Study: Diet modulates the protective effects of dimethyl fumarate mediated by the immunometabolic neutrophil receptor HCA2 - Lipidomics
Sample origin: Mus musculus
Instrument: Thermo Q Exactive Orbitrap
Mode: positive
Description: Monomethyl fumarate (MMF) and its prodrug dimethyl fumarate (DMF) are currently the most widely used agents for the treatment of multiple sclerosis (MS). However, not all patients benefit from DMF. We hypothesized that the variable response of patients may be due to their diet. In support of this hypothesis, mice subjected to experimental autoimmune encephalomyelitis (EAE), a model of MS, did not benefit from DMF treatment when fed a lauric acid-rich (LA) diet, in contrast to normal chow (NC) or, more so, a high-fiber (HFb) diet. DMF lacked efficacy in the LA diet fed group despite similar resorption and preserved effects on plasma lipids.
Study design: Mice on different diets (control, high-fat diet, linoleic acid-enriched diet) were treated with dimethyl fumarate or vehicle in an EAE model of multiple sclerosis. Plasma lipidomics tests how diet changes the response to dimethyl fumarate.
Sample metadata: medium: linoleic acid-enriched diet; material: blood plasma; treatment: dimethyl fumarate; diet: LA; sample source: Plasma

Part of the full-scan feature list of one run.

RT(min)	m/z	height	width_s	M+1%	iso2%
14.53	752.639	1.2e6	18	51	13
14.53	615.570	1.1e6	15	36	-
14.53	770.603	1.1e6	23	-	-
14.53	770.650	9.0e5	15	60	-
14.53	793.632	7.2e5	15	-	-
14.53	778.572	6.7e5	15	51	-
14.53	586.541	6.1e5	12	-	-
14.53	890.640	5.5e5	15	-	-
14.53	685.551	5.2e5	77	52	-
14.53	552.505	4.1e5	13	-	-
14.53	800.553	4.0e5	12	39	-
14.53	963.725	3.8e5	15	-	-
14.53	1025.613	3.7e5	15	42	-
14.53	590.586	3.6e5	15	-	-
14.53	704.557	2.9e5	15	-	-
14.58	730.574	8.6e6	15	47	-
14.58	1212.034	8.5e6	13	86	-
14.58	986.720	7.0e6	13	69	24
14.58	821.650	5.2e6	18	-	-
14.58	802.676	4.4e6	13	-	-
14.58	1147.981	3.8e6	10	86	-
14.58	640.623	3.7e6	13	40	-
14.58	667.526	2.8e6	15	47	-
14.58	313.273	2.4e6	13	-	-
14.58	752.556	1.7e6	15	43	-
14.58	1186.018	1.4e6	13	80	-
14.58	662.571	1.3e6	15	56	-
14.58	685.498	9.3e5	13	41	-
14.58	622.612	8.6e5	13	-	-
14.58	774.541	8.3e5	13	35	-
14.58	1008.701	7.0e5	13	-	-
14.58	589.555	5.6e5	12	46	-
14.58	1472.918	4.9e5	15	-	-
14.58	627.534	4.8e5	15	-	-
14.58	798.599	4.6e5	13	-	-
14.58	1030.683	2.8e5	13	-	-
14.58	958.629	2.6e5	15	-	-
14.58	838.590	2.6e5	18	-	-
14.58	842.525	2.3e5	13	-	-
14.63	806.604	1.0e7	15	55	-
14.63	1238.049	8.8e6	12	-	-
14.63	339.289	5.4e6	12	22	-
14.63	1264.064	4.0e6	12	-	-
14.63	828.587	1.8e6	12	53	-
14.63	659.500	1.7e6	12	45	-
14.63	972.733	1.4e6	12	-	-
14.63	665.586	1.2e6	12	46	-
14.63	794.643	7.2e5	43	-	-
14.63	575.501	5.4e5	18	-	-
14.63	617.584	4.6e5	15	-	-
14.67	656.581	7.3e6	12	41	-
14.67	621.546	1.1e6	12	53	-
14.67	711.513	7.7e5	12	-	-
14.67	702.494	6.7e5	8	-	-
14.67	865.609	3.2e5	15	-	-
14.67	429.372	2.4e5	20	-	-
14.67	940.636	2.0e5	12	-	-
14.72	846.632	4.9e6	20	50	-
14.72	796.618	4.2e6	22	56	-
14.72	872.649	3.2e6	18	52	-
14.72	971.640	2.4e6	10	57	-
14.72	808.665	7.0e5	12	-	-
14.78	903.653	9.7e6	26	57	-
14.78	1446.181	8.2e6	17	104	42
14.78	1456.201	7.8e6	10	94	44
14.78	780.589	7.3e6	13	49	-
14.78	1275.997	5.3e6	18	124	-
14.78	828.645	4.2e6	32	62	19
14.78	776.591	2.2e6	21	50	-
14.78	1141.425	1.9e6	10	-	-
14.78	835.600	1.7e6	29	-	-
14.78	1284.496	1.2e6	18	84	-
14.78	854.662	1.2e6	33	-	-
14.78	1619.283	1.2e6	21	-	-
14.78	916.678	1.1e6	16	-	-
14.78	917.672	1.1e6	24	-	-
14.78	1544.254	5.6e5	28	-	-
14.83	1638.347	1.1e7	14	41	16
14.83	1717.332	5.7e6	18	-	-
14.83	876.682	5.2e6	18	67	-
14.83	851.637	4.1e6	21	55	25
14.83	795.674	4.0e6	18	53	-
14.83	836.164	2.8e6	21	-	-
14.83	1595.268	1.8e6	14	-	-
14.83	1602.291	1.7e6	14	-	-
14.83	744.625	1.4e6	21	52	-
14.83	1663.338	1.3e6	14	104	-
14.83	1613.338	1.2e6	14	-	-
14.83	1661.318	1.1e6	14	-	-
14.83	1651.839	1.0e6	14	-	-
14.83	1666.320	9.1e5	20	-	-
14.83	897.635	7.7e5	14	-	-
14.83	1271.983	7.5e5	20	-	-
14.83	870.162	6.7e5	14	-	-
14.83	1671.324	6.2e5	14	-	-
14.89	1506.899	9.5e6	17	79	41
14.89	962.718	4.1e6	14	-	-
14.89	467.408	3.2e6	11	-	-
14.89	1545.264	2.1e6	18	-	-
14.89	1547.269	1.8e6	18	-	-
